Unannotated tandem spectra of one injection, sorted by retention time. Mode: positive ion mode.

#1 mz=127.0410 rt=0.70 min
127.0386 -- 999
84.9593 -- 593
102.9667 -- 125
82.0642 -- 85
110.0295 -- 67
111.9981 -- 59
86.9628 -- 56
103.9736 -- 56
125.0716 -- 48

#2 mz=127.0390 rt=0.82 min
84.9587 -- 999
127.0384 -- 890
102.9706 -- 185
93.0716 -- 86
82.0654 -- 79
114.0737 -- 76
120.9749 -- 72
88.0209 -- 60
110.0605 -- 44

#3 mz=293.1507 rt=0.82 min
293.1491 -- 999
234.0794 -- 820
162.0550 -- 304
206.0841 -- 202
87.0481 -- 181
177.0321 -- 107
266.9286 -- 81
234.1126 -- 76
235.0811 -- 76
121.0771 -- 73
148.0341 -- 68
147.0166 -- 66
152.9508 -- 66
131.0048 -- 63
138.0795 -- 63
171.0121 -- 60
81.0715 -- 52
174.9627 -- 52
243.1095 -- 52
270.3214 -- 52
176.9440 -- 50
189.0039 -- 50

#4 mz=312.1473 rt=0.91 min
294.1342 -- 999
248.1311 -- 263
145.0774 -- 218
276.1191 -- 184
295.1421 -- 130
91.0562 -- 94
149.0507 -- 90
174.0953 -- 88
277.1217 -- 88
201.0122 -- 77
134.0947 -- 73
310.1365 -- 73
166.0571 -- 68
194.0757 -- 68
245.0268 -- 68
288.9192 -- 68
205.0299 -- 66
260.1272 -- 66
214.0910 -- 64
229.1204 -- 60
168.1214 -- 56
271.1090 -- 56

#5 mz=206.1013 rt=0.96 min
188.0717 -- 999
146.0602 -- 420
144.0803 -- 151
189.0697 -- 125
118.0651 -- 117
159.0910 -- 86
147.0644 -- 49
105.0308 -- 39
143.0756 -- 38
117.0690 -- 35
170.0370 -- 27
195.0518 -- 26
119.0685 -- 24
136.9697 -- 24
188.0217 -- 23
144.0380 -- 22
162.0571 -- 21
115.0564 -- 19
130.0630 -- 19
153.9560 -- 19
179.0035 -- 19
188.2035 -- 19

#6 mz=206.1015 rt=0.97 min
188.0712 -- 999
146.0603 -- 388
189.0762 -- 163
144.0823 -- 91
159.0931 -- 56
118.0651 -- 52
147.0622 -- 51
145.0799 -- 45
143.0789 -- 39
160.0763 -- 36
117.0523 -- 31
132.0864 -- 30
179.1194 -- 30
145.0083 -- 27
125.9835 -- 26
182.9895 -- 26
144.1112 -- 25
189.0471 -- 22
98.9848 -- 21
132.0014 -- 21
150.0880 -- 21
133.0763 -- 20

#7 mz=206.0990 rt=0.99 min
188.0714 -- 999
146.0600 -- 360
189.0710 -- 145
118.0633 -- 120
159.0939 -- 88
132.0799 -- 75
147.0666 -- 65
188.0252 -- 55
144.0796 -- 54
142.0642 -- 50
170.0606 -- 50
116.0842 -- 46
117.0612 -- 40
158.9722 -- 38
165.0156 -- 38
130.0659 -- 37
100.0945 -- 36
116.0475 -- 35
139.0350 -- 32
187.0595 -- 27
203.0650 -- 27
127.0269 -- 26

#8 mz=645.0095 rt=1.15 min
578.3813 -- 999
360.8829 -- 973
597.1306 -- 973
608.4924 -- 973
491.9294 -- 868
293.0341 -- 842
295.8773 -- 842
365.7918 -- 842
545.6274 -- 842
508.1057 -- 789
385.9547 -- 763
440.4996 -- 763
378.9995 -- 736
575.9207 -- 736
469.3948 -- 710
356.9120 -- 684
370.8441 -- 684
395.9900 -- 684
457.9982 -- 684
477.9862 -- 684
551.9921 -- 684
164.9848 -- 657

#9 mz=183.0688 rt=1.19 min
159.9696 -- 999
141.9583 -- 345
113.9645 -- 342
137.0610 -- 287
165.0530 -- 234
97.9699 -- 204
132.9763 -- 130
163.0252 -- 105
115.9768 -- 102
141.9333 -- 92
131.9734 -- 89
162.8000 -- 86
167.1123 -- 83
90.9492 -- 80
180.0218 -- 80
97.9929 -- 77
160.9723 -- 77
168.0968 -- 77
116.9780 -- 74
178.9962 -- 71
101.9505 -- 65
123.0461 -- 65

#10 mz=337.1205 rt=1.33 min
331.2245 -- 999
286.1273 -- 765
292.9633 -- 637
103.0755 -- 616
331.0325 -- 552
170.9880 -- 531
309.0090 -- 510
310.9136 -- 489
335.1648 -- 468
124.9930 -- 446
228.1811 -- 446
313.1863 -- 446
152.1018 -- 425
254.1865 -- 425
273.1174 -- 425
321.8593 -- 425
253.9910 -- 404
333.2253 -- 404
250.9212 -- 382
217.0778 -- 361
261.0363 -- 340

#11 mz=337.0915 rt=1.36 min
331.2274 -- 999
265.9778 -- 624
227.0278 -- 453
249.0607 -- 437
212.0816 -- 421
318.8545 -- 406
296.9026 -- 390
299.9329 -- 374
335.1733 -- 374
318.9439 -- 359
77.0050 -- 328
149.0630 -- 328
225.0640 -- 328
281.7993 -- 328
173.0091 -- 297
175.0526 -- 297
256.8873 -- 281
154.0285 -- 265
239.2408 -- 265
295.8349 -- 265
315.8764 -- 265
230.9517 -- 250

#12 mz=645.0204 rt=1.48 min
572.9111 -- 999
318.9939 -- 947
584.3687 -- 947
286.9403 -- 894
430.9626 -- 894
442.4748 -- 867
447.4197 -- 867
593.2734 -- 867
456.7848 -- 841
510.2007 -- 789
344.9674 -- 736
483.9435 -- 710
303.1657 -- 684
392.8658 -- 684
473.7444 -- 684
504.1046 -- 684
515.1079 -- 684
618.6778 -- 684
420.9623 -- 657
443.8972 -- 657
502.9185 -- 657
528.1277 -- 657

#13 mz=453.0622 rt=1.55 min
282.0293 -- 999
264.0208 -- 433
453.0654 -- 375
256.0477 -- 219
210.0469 -- 199
273.0276 -- 193
208.0642 -- 162
286.0279 -- 156
238.0424 -- 153
254.0327 -- 153
265.0240 -- 150
220.0302 -- 144
190.0498 -- 133
246.0705 -- 127
305.0009 -- 121
352.0580 -- 115
375.0411 -- 107
283.0390 -- 101
322.0421 -- 98
300.0385 -- 92
116.0482 -- 90
409.0424 -- 87

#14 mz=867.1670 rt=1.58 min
453.0612 -- 999
282.0291 -- 517
471.0718 -- 438
660.1150 -- 384
264.0188 -- 248
454.0642 -- 175
472.0756 -- 130
661.1173 -- 92
246.0096 -- 77
662.1104 -- 64
300.0415 -- 55
283.0324 -- 54
238.0390 -- 47
256.0499 -- 42
202.0193 -- 40
208.0605 -- 36
220.0286 -- 35
473.0778 -- 29
266.0156 -- 25
455.0640 -- 24
265.0251 -- 24
210.0446 -- 24

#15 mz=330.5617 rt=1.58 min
162.0551 -- 999
282.0300 -- 529
208.0609 -- 246
190.0504 -- 236
264.0188 -- 172
300.0385 -- 123
228.0544 -- 90
220.0313 -- 88
238.0409 -- 85
236.0390 -- 69
254.0343 -- 67
163.0579 -- 63
210.0446 -- 60
283.0292 -- 58
192.0355 -- 53
134.0583 -- 33
116.0452 -- 33
230.0392 -- 28
148.0411 -- 27
265.0178 -- 27
190.0158 -- 26
174.0233 -- 25

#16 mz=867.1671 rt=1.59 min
453.0616 -- 999
282.0296 -- 413
471.0721 -- 346
660.1104 -- 258
454.0639 -- 176
264.0180 -- 146
661.1166 -- 105
246.0085 -- 97
472.0743 -- 81
300.0361 -- 61
283.0300 -- 52
494.0864 -- 42
202.0171 -- 42
455.0708 -- 39
162.0550 -- 28
210.0450 -- 26
236.0223 -- 26
662.1213 -- 26
265.0206 -- 21
281.9878 -- 19
254.0306 -- 19
220.0243 -- 18

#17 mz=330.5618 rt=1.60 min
162.0560 -- 999
282.0303 -- 456
208.0605 -- 267
190.0514 -- 187
264.0184 -- 119
300.0413 -- 105
256.0506 -- 104
238.0413 -- 82
210.0465 -- 81
220.0290 -- 77
163.0578 -- 72
254.0325 -- 58
116.0489 -- 55
134.0589 -- 52
209.0632 -- 52
149.0610 -- 51
202.0202 -- 47
144.0463 -- 43
236.0346 -- 43
228.0581 -- 42
192.0401 -- 39
246.0065 -- 36

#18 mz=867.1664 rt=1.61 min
453.0610 -- 999
282.0295 -- 533
471.0735 -- 441
660.1120 -- 306
264.0183 -- 250
454.0673 -- 200
661.1216 -- 157
246.0070 -- 98
472.0750 -- 90
283.0323 -- 72
300.0427 -- 63
238.0409 -- 52
455.0683 -- 45
220.0279 -- 40
208.0601 -- 39
256.0482 -- 32
254.0348 -- 31
556.5892 -- 28
662.1182 -- 28
265.0233 -- 27
698.0626 -- 26
473.0693 -- 25

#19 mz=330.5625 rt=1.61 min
162.0554 -- 999
282.0280 -- 425
208.0601 -- 198
264.0184 -- 190
300.0393 -- 140
190.0494 -- 135
163.0596 -- 122
238.0371 -- 110
256.0482 -- 100
220.0307 -- 96
192.0341 -- 83
210.0428 -- 75
236.0282 -- 73
254.0278 -- 67
202.0162 -- 62
191.0528 -- 61
228.0568 -- 59
283.0326 -- 47
246.0097 -- 44
144.0416 -- 41
305.0464 -- 29
116.0503 -- 28

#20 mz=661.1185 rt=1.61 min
453.0619 -- 999
282.0294 -- 660
471.0704 -- 493
454.0681 -- 252
264.0219 -- 206
208.0616 -- 201
162.0541 -- 157
300.0391 -- 141
273.0231 -- 131
472.0742 -- 131
238.0415 -- 101
246.0089 -- 101
190.0447 -- 80
359.0423 -- 78
202.0191 -- 69
236.0257 -- 65
283.0327 -- 63
254.0331 -- 60
220.0289 -- 60
455.0674 -- 54
256.0481 -- 51
446.0738 -- 45

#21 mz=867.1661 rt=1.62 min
453.0610 -- 999
282.0302 -- 424
471.0718 -- 380
660.1141 -- 318
264.0196 -- 223
454.0661 -- 210
472.0828 -- 110
661.1193 -- 107
246.0094 -- 83
300.0380 -- 80
238.0374 -- 48
283.0343 -- 41
455.0582 -- 41
265.0219 -- 38
256.0521 -- 35
494.0829 -- 34
202.0196 -- 32
254.0294 -- 32
208.0668 -- 23
220.0289 -- 23
473.0760 -- 23
662.1208 -- 22

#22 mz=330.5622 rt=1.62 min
162.0555 -- 999
282.0295 -- 390
208.0605 -- 246
300.0401 -- 135
238.0379 -- 126
190.0492 -- 110
264.0172 -- 109
256.0517 -- 108
236.0358 -- 105
163.0591 -- 95
202.0217 -- 90
192.0344 -- 79
220.0305 -- 67
254.0364 -- 61
144.0444 -- 54
210.0426 -- 53
228.0564 -- 46
246.0072 -- 44
239.0414 -- 37
174.0190 -- 32
286.0237 -- 31
283.0317 -- 31

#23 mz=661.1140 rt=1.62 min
453.0614 -- 999
282.0299 -- 514
264.0183 -- 204
471.0742 -- 200
208.0603 -- 180
454.0744 -- 139
162.0549 -- 116
273.0229 -- 107
202.0199 -- 95
300.0373 -- 89
283.0347 -- 78
256.0494 -- 78
238.0399 -- 58
190.0521 -- 55
472.0781 -- 53
209.0617 -- 46
246.0100 -- 46
252.0267 -- 42
455.0566 -- 42
359.0448 -- 39
220.0262 -- 35
210.0457 -- 31

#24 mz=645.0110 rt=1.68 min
645.0140 -- 999
394.9402 -- 624
475.0477 -- 624
539.1474 -- 624
547.5466 -- 606
411.0919 -- 571
541.2822 -- 571
205.0999 -- 553
462.1335 -- 553
378.6978 -- 535
451.6573 -- 535
503.9626 -- 535
424.1659 -- 517
512.3306 -- 517
409.2533 -- 500
425.0152 -- 500
448.3718 -- 500
461.0258 -- 500
520.7693 -- 500
550.9891 -- 500
240.9314 -- 481
444.3284 -- 481

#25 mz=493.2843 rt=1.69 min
493.2780 -- 999
453.0545 -- 200
346.2959 -- 143
279.1455 -- 139
130.9865 -- 129
491.2562 -- 129
84.0843 -- 116
285.1785 -- 112
367.9203 -- 112
413.2597 -- 109
490.1652 -- 109
174.1347 -- 102
330.0133 -- 102
388.8921 -- 102
460.5372 -- 102
465.2506 -- 102
172.0103 -- 99
251.1039 -- 99
461.9434 -- 99
341.3174 -- 92
432.0912 -- 92
437.0315 -- 88

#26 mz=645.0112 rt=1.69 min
545.3667 -- 999
475.9621 -- 901
527.0295 -- 901
479.9097 -- 804
509.9823 -- 804
395.1113 -- 779
599.0304 -- 779
368.9929 -- 755
398.4709 -- 731
162.0589 -- 706
439.0320 -- 682
623.0290 -- 682
506.1591 -- 658
556.9313 -- 658
174.0293 -- 633
347.3494 -- 633
354.0171 -- 609
459.8523 -- 609
207.9712 -- 585
382.3718 -- 585
556.4788 -- 585
442.4821 -- 560

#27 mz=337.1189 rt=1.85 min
301.0101 -- 999
247.1457 -- 843
144.0575 -- 725
244.0030 -- 725
291.0601 -- 725
160.0791 -- 686
167.0150 -- 646
174.9149 -- 607
292.9867 -- 607
320.1107 -- 607
277.2278 -- 588
284.0493 -- 568
218.0103 -- 549
335.1289 -- 549
222.8736 -- 509
282.1523 -- 509
203.0454 -- 470
292.0942 -- 470
146.9809 -- 451
147.0341 -- 451
207.1206 -- 451
158.1100 -- 431

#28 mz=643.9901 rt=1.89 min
345.1292 -- 999
394.0250 -- 999
227.9996 -- 888
395.3752 -- 888
453.4523 -- 888
238.1408 -- 832
376.9882 -- 832
642.2073 -- 832
380.1016 -- 749
514.3301 -- 749
518.7737 -- 749
498.6059 -- 722
233.0273 -- 694
294.0589 -- 694
412.9568 -- 694
264.0973 -- 666
363.9220 -- 666
364.0533 -- 666
476.0099 -- 666
516.1909 -- 666
388.0352 -- 638
554.1667 -- 638

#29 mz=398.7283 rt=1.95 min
398.7276 -- 999
251.1514 -- 417
156.0764 -- 408
110.0698 -- 209
126.0555 -- 196
206.1363 -- 158
397.1945 -- 155
200.1254 -- 149
391.2282 -- 145
223.1413 -- 139
266.1841 -- 136
178.0587 -- 130
389.6842 -- 126
140.0251 -- 114
138.0586 -- 107
250.0336 -- 104
252.1573 -- 104
255.1474 -- 104
153.0609 -- 101
330.2028 -- 101
382.4250 -- 101
211.1301 -- 98

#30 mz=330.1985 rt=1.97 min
156.0770 -- 999
183.1498 -- 747
330.1994 -- 636
86.0965 -- 579
211.1445 -- 469
274.1574 -- 463
126.0543 -- 248
312.1935 -- 227
195.1144 -- 146
225.1284 -- 130
98.0593 -- 130
110.0708 -- 121
255.1443 -- 120
294.1796 -- 83
212.1460 -- 65
274.1255 -- 52
167.1168 -- 52
169.1336 -- 50
215.1393 -- 48
184.1546 -- 47
167.1543 -- 41
87.1002 -- 39

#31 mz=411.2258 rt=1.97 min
393.2140 -- 999
393.7181 -- 336
156.0751 -- 223
212.1281 -- 165
306.1536 -- 149
369.2070 -- 149
195.1177 -- 123
311.9582 -- 120
337.1768 -- 116
230.1370 -- 113
306.1777 -- 103
290.1243 -- 100
382.1210 -- 100
407.8412 -- 100
186.0751 -- 97
266.9194 -- 97
402.7386 -- 97
309.1859 -- 94
386.1691 -- 94
310.8913 -- 91
359.0733 -- 87
261.1614 -- 84

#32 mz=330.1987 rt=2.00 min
183.1498 -- 999
156.0768 -- 970
86.0961 -- 913
274.1594 -- 778
330.1979 -- 636
211.1441 -- 561
126.0547 -- 461
225.1279 -- 383
312.1926 -- 239
195.1145 -- 224
294.1825 -- 174
110.0720 -- 170
98.0599 -- 162
169.1342 -- 155
255.1440 -- 127
212.1459 -- 102
167.1195 -- 98
157.0775 -- 87
87.0974 -- 74
266.1825 -- 72
215.1394 -- 61
184.1512 -- 59

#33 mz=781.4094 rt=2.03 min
781.4075 -- 999
199.1073 -- 474
187.1090 -- 468
229.1210 -- 185
553.2914 -- 173
778.3753 -- 119
355.1904 -- 113
545.1500 -- 110
664.3603 -- 110
425.4641 -- 107
595.3085 -- 107
487.2273 -- 101
154.0860 -- 98
357.1853 -- 92
574.7000 -- 92
244.1645 -- 89
525.2940 -- 89
540.1126 -- 89
621.6037 -- 89
410.1689 -- 86
662.0739 -- 86
684.1812 -- 86

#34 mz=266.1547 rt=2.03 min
110.0729 -- 999
156.0768 -- 250
157.0814 -- 155
255.1473 -- 141
95.0561 -- 135
220.1023 -- 131
125.1034 -- 118
215.0219 -- 112
178.1321 -- 105
207.0221 -- 105
240.9515 -- 105
150.0185 -- 99
234.1202 -- 99
171.0532 -- 95
81.0445 -- 89
137.1133 -- 89
152.1281 -- 89
216.9656 -- 89
179.0472 -- 85
165.1294 -- 82
224.1597 -- 82
260.9191 -- 79

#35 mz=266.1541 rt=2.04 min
110.0705 -- 999
156.0768 -- 580
223.1519 -- 145
253.1492 -- 104
110.0500 -- 97
215.0300 -- 91
255.1373 -- 89
166.0589 -- 83
152.1206 -- 81
224.1629 -- 79
258.0623 -- 79
178.1315 -- 75
216.0663 -- 70
167.1166 -- 66
252.1528 -- 66
251.1451 -- 64
200.0416 -- 62
203.0207 -- 62
111.0665 -- 60
123.0557 -- 60
195.1106 -- 60
264.1498 -- 60

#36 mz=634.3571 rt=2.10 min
634.3615 -- 999
409.2462 -- 480
208.1064 -- 222
312.1982 -- 219
410.2510 -- 208
204.0895 -- 163
215.1371 -- 154
181.1010 -- 135
608.4272 -- 129
215.1555 -- 121
421.0297 -- 118
507.9207 -- 112
205.0924 -- 104
306.1304 -- 104
574.8354 -- 104
326.1808 -- 98
342.8080 -- 95
346.0630 -- 87
510.6219 -- 81
323.1317 -- 79
387.4631 -- 79
477.0513 -- 79

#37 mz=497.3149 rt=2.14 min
497.3116 -- 999
147.0447 -- 236
425.1848 -- 182
155.1209 -- 170
317.1789 -- 138
477.2077 -- 138
421.9694 -- 126
490.0258 -- 119
304.0311 -- 116
464.2673 -- 113
216.9726 -- 107
311.1846 -- 107
342.1537 -- 101
377.2068 -- 101
454.4919 -- 97
479.5109 -- 94
267.1063 -- 88
271.0700 -- 88
361.4201 -- 88
110.0694 -- 85
449.7596 -- 85
217.1138 -- 79

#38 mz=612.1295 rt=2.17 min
421.0723 -- 999
266.0345 -- 679
439.0826 -- 386
248.0236 -- 310
422.0744 -- 279
192.0665 -- 170
238.0394 -- 163
284.0455 -- 161
220.0284 -- 139
202.0187 -- 126
230.0148 -- 107
257.0305 -- 105
240.0551 -- 93
423.0770 -- 86
440.0869 -- 73
335.0481 -- 61
184.0066 -- 56
204.0333 -- 52
249.0301 -- 52
146.0594 -- 51
186.0226 -- 51
267.0359 -- 49

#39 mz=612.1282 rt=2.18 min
421.0707 -- 999
266.0350 -- 610
248.0232 -- 325
439.0826 -- 302
422.0742 -- 250
440.0826 -- 150
220.0302 -- 142
192.0630 -- 128
284.0436 -- 117
230.0120 -- 94
202.0173 -- 93
240.0571 -- 87
222.0456 -- 83
204.0318 -- 58
238.0392 -- 58
249.0273 -- 53
146.0685 -- 47
267.0320 -- 43
328.0601 -- 41
399.3160 -- 38
174.0527 -- 37
421.4810 -- 36

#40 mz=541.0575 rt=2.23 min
271.0328 -- 999
156.0115 -- 530
272.0383 -- 145
273.0298 -- 43
157.0187 -- 37
116.0305 -- 32
363.0172 -- 25
310.1973 -- 20
358.9997 -- 20
529.6245 -- 19
158.0104 -- 18
177.9736 -- 18
210.1949 -- 17
197.0801 -- 16
271.9979 -- 15
272.1241 -- 15
315.1877 -- 14
382.9218 -- 14
270.3392 -- 14
539.1711 -- 14
266.0910 -- 13
352.1165 -- 13

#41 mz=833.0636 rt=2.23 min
293.0143 -- 999
563.0400 -- 158
294.0172 -- 120
295.0113 -- 87
311.0231 -- 61
564.0377 -- 44
565.0388 -- 26
313.0250 -- 15
271.0293 -- 13
312.0216 -- 11
334.0418 -- 10

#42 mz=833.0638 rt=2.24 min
293.0143 -- 999
563.0375 -- 116
294.0161 -- 114
295.0098 -- 78
311.0248 -- 57
564.0427 -- 36
271.0327 -- 19
565.0355 -- 18
296.0184 -- 14
334.0415 -- 10

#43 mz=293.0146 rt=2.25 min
293.0166 -- 999
241.0357 -- 93
120.0826 -- 83
163.0411 -- 77
119.0829 -- 69
253.0790 -- 59
238.2381 -- 58
174.0490 -- 56
177.0248 -- 56
238.0394 -- 56
281.0721 -- 56
162.0882 -- 55
291.0970 -- 53
213.0473 -- 51
273.0233 -- 48
177.1305 -- 43
228.9605 -- 43
140.0164 -- 42
266.0391 -- 40
145.0247 -- 38
191.0284 -- 37
253.0526 -- 37

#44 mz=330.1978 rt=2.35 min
110.0714 -- 999
215.1416 -- 614
223.1551 -- 382
251.1535 -- 361
209.1391 -- 341
178.1349 -- 338
223.1351 -- 256
216.1490 -- 249
330.1985 -- 184
241.0723 -- 177
138.0686 -- 174
177.2169 -- 143
224.1364 -- 136
322.6965 -- 136
161.1121 -- 119
314.1689 -- 119
151.0757 -- 116
163.0948 -- 116
203.0863 -- 112
147.0415 -- 109
150.1350 -- 109
297.0303 -- 109

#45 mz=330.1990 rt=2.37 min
110.0711 -- 999
223.1341 -- 766
215.1398 -- 607
209.1339 -- 426
178.1350 -- 176
147.0451 -- 154
235.1259 -- 129
248.1514 -- 107
173.1273 -- 104
182.8887 -- 102
313.2765 -- 102
312.1890 -- 97
111.0766 -- 87
167.1302 -- 87
199.0933 -- 82
136.0736 -- 79
179.1400 -- 79
119.0356 -- 77
123.0776 -- 77
272.1660 -- 77
206.1127 -- 74
210.1443 -- 74

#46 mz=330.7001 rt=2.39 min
110.0708 -- 999
215.1365 -- 480
223.1324 -- 396
209.1388 -- 361
251.1530 -- 205
252.1584 -- 141
179.1370 -- 125
147.0433 -- 119
111.0709 -- 114
167.1204 -- 114
160.1182 -- 106
192.1042 -- 103
206.1372 -- 88
200.1530 -- 77
250.1704 -- 77
329.1823 -- 75
195.1111 -- 73
133.0938 -- 70
161.1115 -- 70
142.0891 -- 68
212.0103 -- 62
305.1169 -- 62

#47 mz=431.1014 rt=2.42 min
431.1040 -- 999
271.0534 -- 481
289.0612 -- 224
253.0460 -- 192
428.6779 -- 88
169.9701 -- 78
195.1262 -- 72
271.0178 -- 70
84.0460 -- 68
179.0059 -- 68
185.0593 -- 68
274.0493 -- 68
320.0538 -- 68
147.9901 -- 66
158.0973 -- 64
388.9211 -- 64
126.0556 -- 60
207.0021 -- 60
413.0829 -- 60
272.0496 -- 58
88.0366 -- 56
272.1347 -- 56

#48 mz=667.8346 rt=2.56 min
204.0870 -- 999
186.0776 -- 201
187.0792 -- 180
603.6042 -- 149
144.0674 -- 134
168.0685 -- 131
298.1818 -- 113
325.1031 -- 113
372.2598 -- 104
380.6547 -- 97
450.8146 -- 97
458.9382 -- 97
140.0630 -- 94
364.3335 -- 91
514.4483 -- 91
536.5101 -- 91
453.9703 -- 88
343.3710 -- 85
414.7676 -- 85
523.1472 -- 85
528.4288 -- 85
640.9932 -- 85

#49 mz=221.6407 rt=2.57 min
107.0484 -- 999
206.1187 -- 374
108.0529 -- 80
149.0617 -- 75
148.1129 -- 37
207.2156 -- 35
130.1239 -- 27
121.0636 -- 26
158.9977 -- 26
109.0582 -- 24
107.0157 -- 22
143.9950 -- 22
186.0372 -- 21
165.0087 -- 20
199.9885 -- 20
207.1155 -- 20
119.0456 -- 16
215.0228 -- 16

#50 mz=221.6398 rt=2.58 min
107.0488 -- 999
206.1201 -- 207
108.0544 -- 101
149.0626 -- 72
207.1261 -- 65
150.0632 -- 46
147.0475 -- 31
162.0647 -- 31
180.9370 -- 29
204.0303 -- 29
201.0116 -- 28
100.0751 -- 26
139.0973 -- 26
121.0269 -- 24
143.0011 -- 22
207.0913 -- 22

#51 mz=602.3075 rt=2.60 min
602.3070 -- 999
206.1195 -- 498
147.0448 -- 322
216.1224 -- 172
549.2766 -- 154
456.2633 -- 132
275.1745 -- 131
198.1141 -- 109
518.2656 -- 109
277.1907 -- 101
420.2491 -- 87
518.2434 -- 86
207.1207 -- 83
548.2747 -- 83
180.1010 -- 81
294.2206 -- 66
440.2587 -- 65
235.1424 -- 63
423.2309 -- 63
584.3020 -- 63
372.2359 -- 57
457.2709 -- 54

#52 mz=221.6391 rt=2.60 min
107.0489 -- 999
206.1200 -- 233
91.0538 -- 80
198.0674 -- 76
152.9362 -- 60
199.0706 -- 60
108.0517 -- 58
207.1234 -- 58
178.0271 -- 50
195.9856 -- 50
121.0667 -- 48
187.0547 -- 48
100.0621 -- 47
135.0473 -- 47
170.9591 -- 47
112.1127 -- 45
124.0764 -- 43
213.0317 -- 43
203.0264 -- 41
149.0576 -- 39
195.0576 -- 39
173.0090 -- 37

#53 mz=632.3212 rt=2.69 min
632.3195 -- 999
177.0567 -- 665
147.0439 -- 224
277.1896 -- 170
548.2913 -- 164
119.0493 -- 160
453.2383 -- 157
521.4377 -- 154
216.1178 -- 144
206.1163 -- 127
420.2360 -- 127
415.4138 -- 120
563.3409 -- 117
145.0312 -- 114
419.9985 -- 114
234.1348 -- 110
272.0221 -- 110
331.2176 -- 110
520.3784 -- 110
148.0357 -- 107
464.4728 -- 107
250.9981 -- 104

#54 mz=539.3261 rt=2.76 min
539.3315 -- 999
206.1197 -- 449
147.0463 -- 352
171.1504 -- 258
100.0752 -- 225
277.1939 -- 186
393.2842 -- 137
375.2732 -- 128
366.2395 -- 108
205.1403 -- 99
394.2943 -- 97
251.0760 -- 90
398.0634 -- 90
522.2848 -- 88
242.0743 -- 79
148.0473 -- 76
462.0461 -- 76
347.8848 -- 74
409.4435 -- 74
321.0315 -- 72
417.8116 -- 72
426.0536 -- 72

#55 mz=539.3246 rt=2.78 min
539.3215 -- 999
147.0443 -- 383
206.1208 -- 298
277.1943 -- 255
393.2865 -- 156
394.2880 -- 144
171.1488 -- 140
278.1968 -- 87
493.1519 -- 77
423.2285 -- 74
364.1275 -- 63
150.0601 -- 62
119.0536 -- 56
467.1007 -- 56
470.6541 -- 56
181.0947 -- 53
432.1598 -- 53
505.0529 -- 53
197.1332 -- 51
276.9534 -- 51
324.1581 -- 51
494.5134 -- 51

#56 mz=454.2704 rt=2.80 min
454.2712 -- 999
147.0460 -- 250
293.2040 -- 163
291.2089 -- 130
147.0283 -- 124
308.2361 -- 124
452.6948 -- 124
333.1732 -- 121
437.2520 -- 121
406.4111 -- 112
188.0643 -- 109
204.1096 -- 109
253.2998 -- 100
422.8730 -- 100
280.0145 -- 97
349.2110 -- 94
261.1032 -- 91
269.0873 -- 91
265.1383 -- 87
406.3507 -- 87
122.0856 -- 85
156.0887 -- 85

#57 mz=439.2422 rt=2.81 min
147.0444 -- 999
292.2051 -- 773
204.1027 -- 559
277.1890 -- 260
275.1764 -- 236
437.2219 -- 214
205.1023 -- 205
206.1151 -- 195
420.2135 -- 156
119.0492 -- 128
294.2200 -- 128
221.1283 -- 123
293.1955 -- 120
297.2701 -- 99
292.1378 -- 89
272.8876 -- 87
262.0937 -- 84
416.0287 -- 84
177.0356 -- 82
418.8074 -- 82
436.2179 -- 82
189.1809 -- 79

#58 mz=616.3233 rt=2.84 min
616.3262 -- 999
562.2934 -- 631
540.0104 -- 581
477.9921 -- 574
269.9387 -- 539
373.9603 -- 503
147.0471 -- 468
155.1151 -- 361
289.9478 -- 354
455.9873 -- 312
494.0027 -- 305
159.1236 -- 290
164.1065 -- 283
365.0056 -- 276
393.9776 -- 276
475.9984 -- 269
179.0644 -- 262
309.9503 -- 262
544.9115 -- 262
210.9221 -- 255
302.0101 -- 255
177.0535 -- 248

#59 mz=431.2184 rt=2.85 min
431.2220 -- 999
267.1704 -- 184
396.2317 -- 173
156.0754 -- 126
236.1314 -- 123
169.1370 -- 118
250.1450 -- 118
253.1590 -- 106
195.1155 -- 95
223.1524 -- 95
414.2205 -- 95
86.0947 -- 75
358.0132 -- 73
143.1091 -- 70
329.0406 -- 70
204.9832 -- 68
286.2194 -- 66
389.7376 -- 66
96.0472 -- 65
162.1004 -- 65
392.2385 -- 63
420.0467 -- 61

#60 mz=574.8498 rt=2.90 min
574.8488 -- 999
409.2431 -- 180
312.1906 -- 172
215.1405 -- 160
211.1430 -- 157
410.2518 -- 152
518.3065 -- 146
183.1460 -- 140
420.0485 -- 137
403.2476 -- 123
294.1863 -- 120
198.1373 -- 106
431.7171 -- 106
451.1400 -- 106
502.2979 -- 103
361.2027 -- 100
432.2323 -- 100
321.1972 -- 94
413.9161 -- 92
419.2409 -- 92
528.2878 -- 92
531.1203 -- 92

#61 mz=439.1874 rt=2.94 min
439.1868 -- 999
422.1597 -- 195
201.0628 -- 138
229.1603 -- 133
256.0593 -- 123
436.2284 -- 97
235.0774 -- 90
263.0708 -- 87
325.1051 -- 80
215.0345 -- 79
201.1299 -- 77
433.5147 -- 72
320.8274 -- 71
330.7142 -- 71
316.1241 -- 67
368.1598 -- 67
437.1904 -- 66
139.0795 -- 61
246.1474 -- 61
264.1193 -- 61
392.3293 -- 61
244.0608 -- 59

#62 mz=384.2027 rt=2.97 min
260.1270 -- 999
384.2030 -- 990
237.1588 -- 220
261.1249 -- 176
220.1359 -- 169
263.1318 -- 131
201.1161 -- 120
187.0976 -- 108
185.0873 -- 89
276.0614 -- 87
107.0458 -- 84
199.0419 -- 84
217.0945 -- 84
259.1225 -- 84
320.1679 -- 84
361.8797 -- 84
341.0035 -- 77
132.0997 -- 75
363.9954 -- 75
125.1064 -- 73
145.0685 -- 70
191.0704 -- 70

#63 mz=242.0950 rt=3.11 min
242.0951 -- 999
137.0600 -- 350
197.0140 -- 86
214.0733 -- 55
179.0059 -- 52
160.9910 -- 45
221.0904 -- 39
222.0820 -- 35
164.0552 -- 34
180.0108 -- 31
229.0855 -- 30
230.0375 -- 29
137.0289 -- 25
236.1307 -- 25
187.0792 -- 24
188.0603 -- 24
215.0317 -- 24
113.0838 -- 23
131.1173 -- 22
122.0371 -- 21
168.0712 -- 20
167.0581 -- 19

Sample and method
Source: Homo sapiens
Mass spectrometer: impact
Method: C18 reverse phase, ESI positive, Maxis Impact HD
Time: day 24
Extract: ethanol-water (9:1)
Material: feces
Clinical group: healthy
Dataset: Malawi Legume Study
Accession: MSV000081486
